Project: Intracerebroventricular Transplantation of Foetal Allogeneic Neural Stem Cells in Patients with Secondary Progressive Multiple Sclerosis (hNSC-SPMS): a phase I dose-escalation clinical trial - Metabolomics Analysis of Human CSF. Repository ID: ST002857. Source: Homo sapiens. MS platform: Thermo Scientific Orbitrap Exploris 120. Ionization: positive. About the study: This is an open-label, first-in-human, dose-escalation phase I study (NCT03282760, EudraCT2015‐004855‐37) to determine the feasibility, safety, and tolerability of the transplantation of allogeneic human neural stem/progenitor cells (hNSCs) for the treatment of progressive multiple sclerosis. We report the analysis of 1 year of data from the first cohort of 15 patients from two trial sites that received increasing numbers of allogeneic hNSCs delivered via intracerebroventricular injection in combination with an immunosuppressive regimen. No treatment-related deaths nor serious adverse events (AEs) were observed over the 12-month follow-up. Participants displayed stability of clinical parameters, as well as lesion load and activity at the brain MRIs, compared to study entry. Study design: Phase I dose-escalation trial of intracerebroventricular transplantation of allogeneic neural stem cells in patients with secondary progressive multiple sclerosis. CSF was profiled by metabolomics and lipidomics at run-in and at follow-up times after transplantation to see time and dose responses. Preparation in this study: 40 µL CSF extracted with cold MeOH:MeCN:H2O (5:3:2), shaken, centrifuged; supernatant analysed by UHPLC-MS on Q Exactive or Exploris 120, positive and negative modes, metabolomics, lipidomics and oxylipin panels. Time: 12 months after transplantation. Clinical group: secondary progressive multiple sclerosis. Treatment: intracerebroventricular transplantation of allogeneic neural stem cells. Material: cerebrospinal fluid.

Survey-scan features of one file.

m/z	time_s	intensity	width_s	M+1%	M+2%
434.306	127	9.2e4	8	-	-
760.586	127	9.1e4	11	-	-
265.053	127	8.8e4	1	-	-
281.106	127	8.8e4	1	-	-
226.043	127	8.7e4	1	-	-
782.569	127	8.7e4	2	-	-
818.604	127	8.6e4	2	-	-
354.895	127	8.3e4	2	-	-
429.089	127	6.0e4	15	-	-
774.601	127	5.8e4	13	-	-
744.591	127	4.8e4	7	-	-
298.111	128	1.3e5	2	-	-
796.622	128	1.3e5	10	-	-
151.123	128	1.3e5	1	-	-
746.607	128	1.1e5	8	-	-
703.575	128	9.6e4	13	52	-
411.272	128	9.0e4	3	-	-
84.081	128	8.0e4	4	-	-
296.258	128	6.4e4	4	-	-
239.164	128	5.8e4	9	-	-
772.622	128	4.8e4	8	-	-
259.094	128	8.6e5	1	11	-
158.154	128	7.1e5	1	-	-
375.212	128	5.9e5	1	-	-
693.117	128	3.8e5	6	56	41
151.112	128	3.5e5	1	-	-
109.065	128	1.9e5	1	-	-
385.167	128	1.8e5	1	-	-
199.180	128	1.5e5	2	-	-
333.167	128	1.0e5	1	-	-
491.262	128	1.0e5	1	-	-
185.081	128	8.9e4	2	-	-
267.196	128	5.7e4	5	-	-
301.075	128	8.5e5	1	-	-
409.256	128	8.5e5	2	-	-
313.237	128	8.2e5	1	-	-
334.235	128	7.8e5	2	16	-
241.074	128	2.6e5	1	-	-
209.154	128	2.6e5	1	-	-
443.199	128	2.1e5	1	-	-
294.243	128	2.0e5	3	-	-
398.341	128	1.9e5	3	-	-
109.522	128	1.3e5	3	-	-
404.277	128	1.0e5	3	-	-
404.301	128	9.8e4	2	-	-
305.172	128	9.4e4	4	-	-
98.014	128	8.2e4	5	-	-
151.075	128	7.6e4	2	-	-
319.188	128	4.6e4	11	-	-
154.990	129	7.9e5	8	5	4
688.162	129	3.1e5	2	58	42
182.154	129	1.7e5	1	-	-
170.154	129	1.4e5	3	-	-
419.240	129	1.4e5	1	-	-
258.279	129	1.0e5	2	-	-
646.188	129	8.4e4	4	-	-
393.298	129	7.5e4	5	-	-
90.008	129	7.1e4	2	-	-
68.994	129	6.2e4	5	-	-
283.191	129	5.9e4	15	-	-
299.104	129	8.0e5	1	-	-
929.226	129	4.2e5	6	-	-
321.086	129	4.2e5	1	-	-
432.238	129	3.0e5	1	-	-
304.300	129	2.6e5	2	16	-
460.270	129	2.1e5	1	-	-
184.170	129	1.6e5	1	-	-
215.164	129	1.6e5	1	-	-
406.338	129	1.5e5	3	57	-
197.154	129	1.3e5	1	-	-
336.251	129	1.1e5	4	-	-
113.071	129	6.4e5	1	-	-
83.060	129	4.6e5	1	-	-
124.087	129	3.4e5	1	-	-
485.113	129	2.5e5	2	29	19
249.146	129	1.8e5	5	-	-
263.162	129	1.5e5	3	-	-
318.204	129	8.0e4	1	-	-
420.272	129	5.7e4	3	-	-
211.130	129	6.4e5	1	-	-
489.071	129	5.3e5	2	34	19
350.230	129	3.0e5	2	18	-
645.187	129	1.9e5	3	-	-
410.260	129	1.6e5	2	-	-
181.122	129	1.4e5	1	-	-
243.196	129	8.5e4	1	-	-
125.096	129	8.2e4	1	-	-
335.219	129	8.1e4	8	-	-
241.180	129	6.4e4	7	-	-
359.240	129	6.0e4	2	-	-
647.184	129	5.1e4	2	-	-
480.157	129	4.9e4	2	-	-
112.528	129	4.8e4	3	-	-
776.233	130	6.0e5	4	61	52
262.178	130	4.3e5	1	-	-
930.227	130	3.6e5	6	74	44
924.270	130	2.8e5	4	90	-
240.196	130	2.5e5	1	-	-
165.139	130	2.2e5	1	-	-
927.270	130	1.1e5	4	47	-
308.219	130	9.9e4	1	-	-
780.228	130	7.4e4	3	-	-
640.231	130	6.6e4	3	-	-
333.204	130	5.6e4	8	-	-
423.235	130	5.5e4	1	-	-
111.117	130	7.5e5	1	-	-
311.185	130	6.3e5	1	-	-
173.165	130	6.1e5	1	-	-
333.167	130	2.7e5	1	-	-
171.138	130	2.2e5	1	-	-
431.068	130	1.8e5	2	35	23
294.228	130	1.4e5	1	-	-
277.201	130	1.4e5	1	-	-
150.037	130	1.3e5	1	-	-
90.008	130	8.4e4	4	-	-
407.848	130	8.1e4	4	-	-
359.029	130	5.5e4	2	-	-
176.106	130	5.4e4	2	-	-
383.259	130	5.3e4	2	-	-
110.522	130	4.6e5	4	-	-
99.014	130	1.3e5	2	-	-
130.522	130	1.2e5	3	-	-
384.325	130	1.2e5	5	-	-
393.330	130	1.0e5	4	-	-
339.214	130	1.0e5	2	-	-
111.522	130	9.0e4	2	-	-
453.188	130	7.0e4	1	-	-
280.189	130	5.5e4	2	-	-
258.206	130	4.8e4	1	-	-
242.211	130	4.3e5	1	-	-
264.193	130	3.8e5	2	17	-
275.162	130	1.8e5	1	-	-
315.214	130	1.2e5	2	-	-
253.180	130	9.4e4	2	-	-
398.842	130	9.0e4	3	-	-
221.152	130	7.6e4	2	-	-
449.079	130	6.2e4	3	-	-
183.988	130	6.0e4	4	-	-
307.152	130	5.3e4	2	-	-
239.201	130	4.9e4	2	-	-
209.154	131	3.7e5	1	-	-
261.110	131	1.4e5	1	-	-
237.185	131	7.6e4	2	-	-
484.116	131	6.7e4	2	-	-
113.071	131	3.4e5	1	-	-
235.130	131	3.4e5	1	-	-
124.087	131	3.1e5	1	-	-
501.296	131	9.6e4	2	-	-
235.069	131	7.8e5	1	30	-
119.086	131	7.6e5	1	-	-
299.149	131	7.2e5	1	-	-
135.081	131	6.8e5	1	-	-
165.076	131	6.0e5	1	-	-
867.372	131	4.3e5	1	50	22
276.096	131	3.9e5	1	37	-
919.385	131	3.7e5	1	-	-
446.254	131	2.9e5	1	-	-
119.087	131	2.6e5	1	-	-
494.254	131	2.4e5	1	-	-
483.249	131	1.7e5	1	-	-
279.123	131	1.4e5	1	-	-
135.079	131	1.1e5	1	-	-
264.588	131	1.0e5	1	41	-
777.131	131	6.3e4	1	-	-
373.081	131	7.5e5	1	23	21
249.206	131	5.7e5	1	-	-
177.055	131	5.4e5	1	-	-
149.023	131	3.5e5	1	-	-
184.170	131	2.5e5	1	-	-
211.169	131	2.2e5	1	-	-
573.168	131	2.0e5	2	39	-
408.118	131	1.9e5	1	-	-
266.139	131	1.9e5	1	-	-
123.964	131	1.7e5	5	-	-
391.092	131	1.5e5	1	-	-
151.112	131	1.5e5	1	-	-
473.265	131	1.4e5	2	37	-
277.096	131	9.8e4	2	-	-
839.419	131	9.2e4	2	-	-
502.279	131	8.9e4	2	-	-
163.991	131	7.3e4	8	-	-
183.174	131	7.2e4	5	-	-
244.074	131	7.1e4	1	-	-
229.141	131	6.8e4	5	-	-
223.009	131	6.3e4	2	-	-
109.101	131	6.2e4	1	-	-
89.008	131	5.5e4	7	-	-
295.190	132	7.4e5	1	-	-
109.023	132	3.8e5	5	-	-
80.050	132	3.1e5	4	-	-
255.195	132	2.6e5	1	-	-
233.151	132	2.2e5	1	-	-
515.136	132	2.2e5	2	40	-
292.227	132	1.7e5	4	-	-
746.425	132	1.7e5	1	-	-
641.156	132	1.3e5	2	-	-
310.238	132	1.3e5	5	28	-
495.152	132	1.2e5	2	-	-
402.262	132	1.1e5	2	-	-
67.042	132	9.0e4	1	-	-
69.045	132	8.6e4	2	-	-
100.112	132	6.7e4	20	-	-
487.280	132	6.0e4	1	-	-
277.177	132	4.0e5	1	18	-
709.148	132	2.0e5	3	46	-
926.269	132	2.0e5	4	-	-
785.147	132	1.3e5	5	67	-
780.191	132	1.2e5	3	-	-
227.201	132	9.5e4	2	-	-
705.194	132	9.4e4	2	-	-
88.076	132	8.9e4	4	-	-
172.956	132	6.7e4	7	-	-
313.199	132	6.2e4	3	-	-
221.151	132	5.8e4	2	-	-
152.995	132	5.4e4	8	-	-
80.948	132	5.3e4	4	-	-
185.136	132	6.9e5	1	-	-
113.071	132	5.6e5	1	-	-
124.087	132	4.3e5	1	-	-
167.125	132	3.9e5	1	-	-
171.138	132	3.9e5	1	-	-
87.092	132	2.7e5	1	-	-
99.014	132	1.0e5	1	-	-
305.209	132	9.0e4	2	-	-
153.127	132	7.7e4	2	-	-
161.096	132	4.9e4	3	-	-
405.238	132	4.8e4	6	-	-
356.069	133	5.0e5	1	-	-
83.060	133	4.6e5	1	-	-
423.199	133	4.1e5	1	-	-
414.072	133	3.8e5	1	-	-
357.067	133	3.7e5	1	-	-
704.193	133	1.3e5	4	-	-
435.055	133	1.2e5	2	-	-
352.898	133	9.0e4	13	-	-
669.156	133	7.1e4	5	60	-
508.857	133	4.7e4	4	-	-
85.076	133	6.1e5	2	-	-
413.288	133	4.5e5	1	-	-
110.071	133	1.3e5	2	-	-
372.882	133	1.1e5	4	-	-
373.295	133	9.4e4	1	-	-
130.533	133	1.7e5	8	-	-
201.185	133	1.2e5	1	-	-
209.946	133	6.6e4	4	-	-
77.999	133	6.1e4	6	-	-
188.092	133	6.9e5	1	6	9
114.074	133	5.8e5	1	-	-
269.172	133	3.3e5	1	-	-
332.220	133	2.4e5	3	20	-
167.055	133	1.8e5	2	-	-
149.045	133	1.4e5	2	-	-
99.014	133	1.1e5	1	-	-
190.071	133	9.6e4	2	-	-
88.509	133	8.7e4	8	-	-
189.092	133	7.5e4	1	-	-
323.147	133	5.5e4	2	-	-
124.087	134	4.6e5	1	-	-
305.172	134	3.1e5	1	-	-
179.107	134	2.6e5	1	-	-
250.119	134	2.3e5	1	-	-
137.133	134	1.6e5	1	-	-
336.251	134	6.2e4	2	-	-
196.170	134	6.2e4	1	-	-
781.188	134	7.6e5	5	72	56
929.226	134	4.0e5	4	88	69
559.132	134	3.6e5	5	44	-
216.923	134	2.6e5	14	-	-
303.120	134	9.8e4	1	-	-
440.869	134	9.4e4	5	-	-
218.920	134	8.9e4	13	-	-
333.065	134	6.5e4	1	-	-
928.269	134	5.4e4	4	-	-
371.277	134	5.0e4	4	-	-
335.183	134	4.8e4	2	-	-
304.894	134	2.4e5	5	-	-
610.185	134	1.1e5	4	60	-
933.224	134	7.7e4	5	39	-
780.229	134	5.6e4	4	-	-
797.162	134	5.2e4	4	69	63
100.510	134	4.6e4	8	-	-
278.209	134	6.0e5	2	15	-
451.209	134	4.9e5	1	24	-
212.201	134	4.8e5	1	-	-
256.227	134	4.7e5	2	14	-
369.261	134	3.7e5	1	17	-
435.178	134	2.1e5	1	-	-
329.269	134	1.6e5	2	22	-
446.254	134	1.1e5	1	-	-
411.272	134	1.1e5	3	25	-
429.227	134	9.5e4	1	-	-
353.230	135	1.9e5	3	17	-
422.288	135	6.7e4	5	-	-
362.267	135	5.9e4	3	-	-
503.087	135	4.8e4	2	-	-
290.209	135	5.5e5	1	-	-
318.240	135	5.5e5	1	19	-
268.227	135	2.5e5	1	-	-
99.014	135	9.9e4	2	-	-
327.178	135	8.0e4	1	-	-
307.224	135	8.0e4	1	-	-
90.008	135	7.0e4	2	-	-
275.125	135	6.2e4	1	-	-
251.201	135	5.0e4	2	-	-
278.248	135	3.7e5	1	21	-
281.138	135	3.5e5	1	-	-
392.314	135	1.2e5	2	-	-
243.084	135	6.4e4	2	-	-
269.175	136	4.8e5	1	-	-
286.201	136	3.6e5	1	-	-
241.102	136	3.2e5	1	-	-
183.080	136	3.0e5	1	-	-
257.115	136	2.8e5	1	-	-
235.133	136	2.3e5	1	-	-
291.157	136	1.8e5	1	-	-
352.321	136	8.7e4	2	-	-
253.180	136	8.1e4	1	-	-
217.162	136	4.7e4	3	-	-
141.959	136	8.1e5	2	-	-
234.162	136	6.2e5	1	13	-
298.082	136	5.9e5	1	-	-
224.063	136	5.9e5	1	-	-
299.062	136	5.1e5	1	-	-
159.969	136	2.4e5	2	-	-
281.051	136	2.2e5	1	-	-
310.235	136	2.0e5	1	-	-
322.078	136	1.9e5	1	-	-
198.185	136	1.5e5	1	-	-
369.012	136	1.4e5	1	-	-
180.990	136	1.3e5	2	-	-
390.994	136	1.3e5	1	-	-
140.068	136	1.2e5	6	-	-
315.093	136	1.2e5	1	-	-
505.087	136	9.8e4	3	40	-
300.061	136	9.5e4	1	-	-
186.981	136	9.1e4	5	-	-
410.016	136	7.9e4	1	-	-
458.982	136	7.6e4	1	-	-
138.995	136	7.1e4	2	-	-
181.988	136	7.0e4	2	-	-
835.602	136	4.9e4	4	-	-
236.110	136	8.1e5	1	-	-
337.105	136	4.4e5	1	28	-
338.074	136	1.9e5	1	-	-
307.248	136	1.8e5	1	-	-
339.072	136	1.4e5	1	-	-
332.120	136	1.0e5	1	-	-
324.275	136	7.2e4	1	-	-
373.256	136	7.2e4	3	-	-
841.157	136	4.9e4	6	-	-
367.246	136	8.2e5	2	21	-
249.183	136	6.2e5	1	-	-
227.201	136	2.6e5	1	-	-
179.154	136	1.6e5	2	-	-
327.253	136	1.6e5	3	21	-
307.188	136	1.3e5	3	-	-
433.047	136	1.2e5	1	-	-
231.136	136	9.8e4	1	-	-
347.183	136	9.4e4	1	-	-
252.120	136	6.3e4	2	-	-
259.167	136	5.6e4	2	-	-
285.204	137	4.5e5	1	-	-
180.081	137	1.5e5	1	-	-
205.017	137	1.2e5	7	-	-
99.014	137	1.1e5	1	-	-
129.128	137	1.1e5	1	-	-
451.209	137	9.3e4	1	-	-
313.235	137	7.2e4	2	-	-
205.159	137	6.0e4	1	-	-
214.126	137	2.6e5	1	-	-
299.258	137	2.6e5	1	-	-
124.087	137	2.0e5	1	-	-
113.071	137	1.8e5	1	-	-
277.177	137	1.7e5	1	-	-
281.247	137	1.4e5	1	-	-
237.185	137	6.7e4	2	-	-
402.358	137	5.6e4	5	-	-
919.152	137	4.7e4	5	-	-
321.240	137	4.6e4	11	-	-
264.035	137	5.0e5	1	26	-
361.233	137	3.9e5	1	-	-
435.055	137	1.4e5	1	-	-
481.061	137	1.4e5	1	-	-
845.113	137	9.4e4	2	65	53
835.667	137	6.2e4	6	-	-
840.158	137	6.0e4	3	-	-
811.603	137	5.1e4	4	-	-
316.225	137	7.5e5	1	21	-
186.185	137	5.4e5	1	-	-
294.243	137	3.9e5	1	16	-
327.214	137	3.4e5	2	-	-
391.091	137	3.4e5	1	-	-
558.135	137	3.3e5	1	-	-
195.102	137	2.8e5	1	-	-
523.098	137	1.6e5	1	-	-
111.522	137	7.3e4	7	-	-
199.169	138	2.0e5	1	-	-
350.305	138	1.8e5	2	26	-
912.198	138	1.5e5	5	73	61
111.117	138	8.9e4	1	-	-
